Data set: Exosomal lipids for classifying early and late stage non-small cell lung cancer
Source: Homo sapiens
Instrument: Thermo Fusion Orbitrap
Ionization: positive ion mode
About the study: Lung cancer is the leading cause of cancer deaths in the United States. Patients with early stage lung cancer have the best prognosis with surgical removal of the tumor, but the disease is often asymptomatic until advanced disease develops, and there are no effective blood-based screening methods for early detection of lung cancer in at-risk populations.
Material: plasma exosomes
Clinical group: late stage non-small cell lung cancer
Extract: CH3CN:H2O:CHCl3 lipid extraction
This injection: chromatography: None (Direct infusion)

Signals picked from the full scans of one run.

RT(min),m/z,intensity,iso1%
3.12,326.233,9.1e4,-
3.12,205.159,9.1e4,-
3.12,247.169,8.6e4,-
3.12,852.800,8.6e4,-
3.12,440.410,8.2e4,-
3.12,240.232,8.2e4,-
3.12,612.593,8.0e4,-
3.12,275.162,8.0e4,-
3.12,485.290,8.0e4,-
3.12,203.143,7.9e4,-
3.12,189.164,7.8e4,-
3.12,414.321,7.7e4,-
3.12,181.122,7.7e4,-
3.12,282.279,7.7e4,-
3.12,180.138,7.4e4,-
3.12,237.185,7.2e4,-
3.12,371.316,7.0e4,-
3.12,643.622,7.0e4,-
3.12,410.472,7.0e4,-
3.21,202.078,4.8e6,17
3.21,161.096,3.0e5,-
3.30,204.089,2.1e5,-
3.58,202.078,5.7e5,-
3.58,203.085,1.4e5,-
3.97,647.459,1.0e6,41
3.97,681.420,1.8e5,48
3.97,685.415,1.3e5,47
4.06,566.889,6.0e5,-
4.06,634.876,4.2e5,-
4.06,624.847,1.7e5,-
4.06,838.838,1.1e5,-
4.06,608.877,8.8e4,-
4.06,504.858,7.8e4,-
4.06,678.902,7.0e4,-
4.15,193.143,5.5e5,-
4.15,462.147,5.2e5,-
4.15,445.120,2.8e5,-
4.15,536.165,2.7e5,-
4.15,671.574,1.8e5,-
4.15,173.450,1.3e5,-
4.15,464.143,1.1e5,-
4.15,694.495,1.1e5,-
4.15,881.756,9.8e4,-
4.15,474.940,9.7e4,-
4.15,905.757,8.8e4,-
4.24,210.170,1.3e5,-
4.24,571.461,7.0e4,-
4.33,300.202,3.0e5,-
4.33,850.786,1.9e5,-
4.33,252.159,1.5e5,-
4.42,226.951,7.5e5,-
4.42,874.786,6.3e5,-
4.42,430.914,6.2e5,-
4.42,498.901,4.8e5,-
4.42,371.101,3.5e5,-
4.42,702.864,3.3e5,-
4.42,900.801,3.2e5,-
4.42,556.860,1.9e5,-
4.42,879.741,1.8e5,-
4.42,463.146,1.7e5,-
4.42,270.978,1.7e5,-
4.42,770.851,1.6e5,-
4.42,692.835,1.5e5,-
4.42,167.070,1.5e5,-
4.42,672.577,1.0e5,-
4.42,542.927,9.8e4,-
4.42,760.822,9.1e4,-
4.42,877.726,8.9e4,67
4.42,696.607,8.7e4,-
4.42,681.637,8.6e4,-
4.42,610.915,8.6e4,-
4.42,446.120,8.2e4,-
4.51,352.898,7.3e4,-
4.87,526.431,1.7e5,-
4.87,304.248,9.5e4,-
4.96,874.786,6.3e5,-
5.22,362.926,3.9e5,-
5.22,355.070,1.3e5,-
5.22,216.923,7.2e4,-
5.31,379.238,5.1e6,25
5.31,874.786,7.8e5,-
5.31,786.601,5.3e5,-
5.31,759.573,5.3e5,-
5.31,550.629,2.8e5,43
5.31,308.134,2.3e5,-
5.31,316.256,2.2e5,-
5.31,261.185,2.1e5,-
5.31,850.786,2.1e5,-
5.31,202.180,1.6e5,-
5.31,896.770,1.3e5,-
5.31,352.160,1.0e5,-
5.31,391.230,9.3e4,-
5.31,780.551,8.5e4,-
5.31,415.212,8.4e4,-
5.31,640.833,7.5e4,-
5.31,1041.684,6.9e4,-
5.40,286.274,1.2e6,-
5.40,360.324,1.1e6,-
5.40,279.093,4.9e5,-
5.40,251.090,4.3e5,-
